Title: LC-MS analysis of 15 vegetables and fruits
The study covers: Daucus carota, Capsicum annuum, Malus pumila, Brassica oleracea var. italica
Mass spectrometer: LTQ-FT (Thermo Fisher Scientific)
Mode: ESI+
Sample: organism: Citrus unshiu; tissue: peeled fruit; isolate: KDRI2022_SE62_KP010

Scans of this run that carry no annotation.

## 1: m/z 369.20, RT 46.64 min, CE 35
218.94 100
351.11 47
327.06 17
207.09 12
177.03 9
360.72 7
161.07 5
179.05 4
352.11 4
245.12 4

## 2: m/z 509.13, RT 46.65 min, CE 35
347.18 100
465.32 21
491.28 9
500.08 8
490.40 5
495.64 5
413.40 5
423.25 4
325.15 4
472.28 3

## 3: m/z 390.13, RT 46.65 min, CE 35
372.18 100
371.13 20
328.23 14
373.15 7
376.22 7
361.24 6
256.23 6
353.42 6
330.14 6
313.27 6

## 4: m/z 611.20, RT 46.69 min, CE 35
447.08 100
449.20 100
575.07 95
465.14 94
303.12 73
592.99 68
431.15 34
557.13 30
489.11 26
345.14 26

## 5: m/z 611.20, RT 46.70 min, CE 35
399.27 100
536.42 73
450.22 63
594.08 53
448.26 47
304.28 41
466.13 39
480.28 36
303.11 36
576.28 30

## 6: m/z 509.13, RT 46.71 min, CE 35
347.09 100
465.27 13
491.41 4
482.96 2
263.26 2
442.24 2
447.30 2

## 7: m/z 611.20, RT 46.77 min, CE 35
449.09 100
465.12 86
447.11 82
575.18 80
303.08 74
592.96 58
431.09 30
557.09 28
489.12 27
345.12 25

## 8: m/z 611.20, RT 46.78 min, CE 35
399.23 100
536.41 81
466.17 56
594.08 35
450.08 26
576.18 25
537.34 16
388.82 14
508.36 13
566.37 12

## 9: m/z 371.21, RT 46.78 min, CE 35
209.10 100
353.28 38
133.03 11
352.54 11
309.26 9
361.86 8
191.04 8
281.06 6
358.93 5
290.21 4

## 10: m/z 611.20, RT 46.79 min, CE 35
537.49 100
400.40 75
467.05 75
595.38 56
399.34 55
594.60 52
451.27 49
577.01 46
449.17 44
569.44 44

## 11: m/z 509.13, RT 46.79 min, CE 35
347.22 100
465.43 20
464.47 7
490.65 7
377.03 4
491.43 2
396.44 2

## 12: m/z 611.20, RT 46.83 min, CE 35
449.17 100
464.99 69
303.08 60
575.17 60
447.10 53
593.20 39
431.12 26
345.19 22
489.23 21
557.24 19

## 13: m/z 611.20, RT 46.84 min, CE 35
399.25 100
466.07 88
536.40 67
465.12 50
448.57 33
447.69 30
537.38 30
346.19 29
304.02 24
575.68 21

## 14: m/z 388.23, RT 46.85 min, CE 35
370.24 100
371.23 50
379.77 37
297.92 16
353.26 14
241.26 12
207.31 11
234.92 10
360.49 10
313.14 9

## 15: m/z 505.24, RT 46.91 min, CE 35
487.27 100
385.21 50
443.33 35
441.21 30
461.27 21
459.29 21
369.33 18
367.24 18
341.16 14
338.98 12

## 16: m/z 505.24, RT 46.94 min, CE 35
487.16 100
385.29 46
441.22 28
461.25 26
443.29 25
459.16 24
341.21 21
469.26 20
413.16 14
367.10 14

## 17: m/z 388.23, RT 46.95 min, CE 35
370.16 100
371.25 59
325.07 18
248.93 16
352.18 14
353.15 14
231.00 12
360.57 11
343.03 9
330.31 9

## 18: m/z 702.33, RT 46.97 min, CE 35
505.08 100
487.14 67
666.99 59
385.23 35
683.60 21
459.18 18
511.12 14
568.41 12
684.54 11
507.21 11

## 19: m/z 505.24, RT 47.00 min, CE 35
487.13 100
461.22 69
385.19 44
443.24 32
459.20 25
469.24 21
369.26 20
441.02 20
367.21 15
403.24 14

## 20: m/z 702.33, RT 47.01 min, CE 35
505.25 100
487.25 76
684.33 44
666.52 30
289.15 28
667.37 28
385.31 27
395.09 24
539.44 24
453.52 24

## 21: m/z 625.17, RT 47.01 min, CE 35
479.06 100
317.12 30
463.24 10
606.90 3

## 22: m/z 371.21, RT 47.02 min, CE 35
354.17 100
355.12 42
210.03 29
327.15 19
336.39 19
344.21 18
365.64 16
209.21 15
188.09 15
308.27 14

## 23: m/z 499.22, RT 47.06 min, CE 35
455.31 100
251.23 38
481.32 18
413.18 14
337.30 10
437.31 6
463.10 6
233.12 6
427.91 4
468.22 3

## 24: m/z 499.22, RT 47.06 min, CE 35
332.91 100
380.88 77
363.12 76
456.39 67
482.21 41
483.26 26
314.87 25
231.01 24
464.66 23
326.99 19

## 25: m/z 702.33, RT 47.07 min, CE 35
487.09 100
505.15 92
666.79 50
385.00 24
691.20 23
683.82 22
677.38 22
367.25 21
441.27 20
537.52 18

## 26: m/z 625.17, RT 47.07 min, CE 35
479.06 100
317.11 31
463.22 5
607.24 3
319.07 3

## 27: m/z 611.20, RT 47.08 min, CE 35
577.02 100
595.08 91
451.13 90
564.98 87
467.14 76
448.95 72
448.15 60
450.10 50
580.04 45
304.39 40

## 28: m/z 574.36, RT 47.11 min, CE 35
362.15 100
245.07 11
528.28 10
556.29 4
217.07 4
389.01 2

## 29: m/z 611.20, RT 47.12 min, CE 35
594.93 100
467.19 91
451.09 91
569.24 61
449.17 47
513.34 47
564.85 42
450.08 39
595.54 38
497.30 36

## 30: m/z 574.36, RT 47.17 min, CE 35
362.19 100
528.29 9
245.10 9
556.28 4
217.10 3
457.27 2

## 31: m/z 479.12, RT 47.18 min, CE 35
317.09 100
461.15 11
460.07 3
357.13 3
419.27 2
279.19 2
359.18 2

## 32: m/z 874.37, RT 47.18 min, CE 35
406.13 100
405.17 73
842.17 62
686.44 48
782.27 38
856.90 28
827.94 23
358.08 19
778.25 18
651.42 17

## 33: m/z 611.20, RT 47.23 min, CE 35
449.00 100
303.05 65
465.14 54
447.06 48
575.12 46
593.00 37
430.98 30
557.15 20
345.15 17
489.16 17

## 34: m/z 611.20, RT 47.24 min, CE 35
450.21 100
466.17 85
448.10 80
465.51 48
594.14 44
593.50 38
304.08 35
575.92 31
432.14 28
449.13 24

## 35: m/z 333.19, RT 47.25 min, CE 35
170.95 100
315.21 78
153.05 55
135.03 43
297.16 26
287.10 19
106.96 17
279.16 16
305.04 15
318.08 12

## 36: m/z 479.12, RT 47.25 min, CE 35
317.08 100
461.47 4
348.29 3
279.17 3
460.59 3

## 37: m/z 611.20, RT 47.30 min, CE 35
449.07 100
465.03 69
575.12 58
303.13 57
447.06 45
431.04 37
593.00 37
413.13 21
489.04 19
557.16 18

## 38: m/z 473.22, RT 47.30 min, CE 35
427.17 100
413.20 42
369.27 38
455.33 32
411.28 23
429.27 19
437.22 14
409.30 14
341.32 13
367.27 13

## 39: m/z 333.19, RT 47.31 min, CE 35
315.16 100
170.98 85
153.00 38
135.02 20
297.29 19
305.15 18
287.14 17
261.07 14
106.87 11
279.13 10

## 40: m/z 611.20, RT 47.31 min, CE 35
450.26 100
466.09 82
594.13 46
575.95 43
303.11 36
448.12 34
432.26 30
304.15 27
465.21 25
449.13 21

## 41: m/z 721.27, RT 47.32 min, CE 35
473.19 100
427.30 20
437.23 13
455.14 11
409.27 8
321.18 6
702.31 4
419.20 4
391.08 4
349.17 4

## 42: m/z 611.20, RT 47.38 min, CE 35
448.99 100
303.18 67
575.09 57
447.10 53
465.18 50
593.05 41
413.15 26
431.12 24
557.08 24
345.11 23

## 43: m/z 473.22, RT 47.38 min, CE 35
427.19 100
413.21 57
455.10 46
369.17 42
411.21 28
437.18 21
409.27 16
429.21 14
367.29 14
349.22 8

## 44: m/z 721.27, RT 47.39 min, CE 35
473.27 100
427.20 17
437.22 14
409.23 10
455.21 7
419.28 6
349.31 4
321.10 3
411.24 3
385.17 2

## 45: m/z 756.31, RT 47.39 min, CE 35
473.24 100
427.14 25
721.01 15
413.21 14
472.64 10
455.12 8
409.27 7
685.09 7
429.25 7
703.15 6

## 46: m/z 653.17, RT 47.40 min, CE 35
347.08 100
472.87 4
635.24 3

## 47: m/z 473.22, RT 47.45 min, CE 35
427.18 100
413.17 49
455.08 43
369.21 40
437.32 20
409.27 20
411.16 18
429.25 16
395.13 12
341.32 12

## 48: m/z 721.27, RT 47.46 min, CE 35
473.25 100
427.27 16
437.14 12
455.16 10
409.32 6
349.19 4
419.24 3
703.11 3
385.19 3
321.14 3

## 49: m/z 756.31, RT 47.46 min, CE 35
473.14 100
427.15 28
721.19 10
413.07 9
685.04 7
454.98 7
429.26 7
437.23 5
367.04 4
369.17 4

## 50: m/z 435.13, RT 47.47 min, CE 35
273.06 100
417.24 4
416.40 3

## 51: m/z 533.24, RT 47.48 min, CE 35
515.26 100
369.23 50
487.21 44
411.24 38
455.29 23
429.26 15
437.24 13
409.17 10
473.27 10
427.17 9

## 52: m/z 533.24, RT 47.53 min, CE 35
515.21 100
487.07 45
369.17 42
411.29 37
455.24 23
437.28 10
409.28 10
469.11 9
429.33 8
473.28 8

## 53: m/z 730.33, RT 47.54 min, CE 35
533.22 100
515.18 43
455.24 37
419.09 18
487.07 15
369.13 12
693.97 12
473.16 11
411.31 11
427.29 9

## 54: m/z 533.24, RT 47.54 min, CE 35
516.07 100
488.08 44
370.31 38
412.23 35
456.39 14
369.25 14
455.72 12
438.23 12
411.36 11
430.18 11

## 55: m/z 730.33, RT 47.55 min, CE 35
533.12 100
515.30 56
454.95 35
487.22 20
712.43 12
413.33 11
419.14 11
473.04 10
534.20 9
694.26 9

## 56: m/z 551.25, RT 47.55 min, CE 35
533.15 100
515.13 14
505.06 7
487.28 5
473.17 5
411.27 4
455.26 4
489.43 4
369.24 3
389.31 3

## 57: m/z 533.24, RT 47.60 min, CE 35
515.21 100
487.09 52
369.21 41
411.22 36
455.19 28
437.23 11
429.33 10
473.19 10
469.11 10
393.22 10

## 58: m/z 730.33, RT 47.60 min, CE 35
533.11 100
515.25 38
455.13 29
487.09 14
419.11 11
473.28 10
411.20 9
497.13 9
694.46 9
437.24 8

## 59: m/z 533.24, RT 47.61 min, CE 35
516.21 100
488.16 40
370.28 36
412.34 29
515.40 22
456.32 20
369.27 14
487.34 13
411.32 13
430.29 13

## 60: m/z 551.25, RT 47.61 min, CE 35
533.17 100
515.24 15
473.18 7
505.14 6
411.30 5
455.23 3
487.22 3
471.11 3
429.37 2
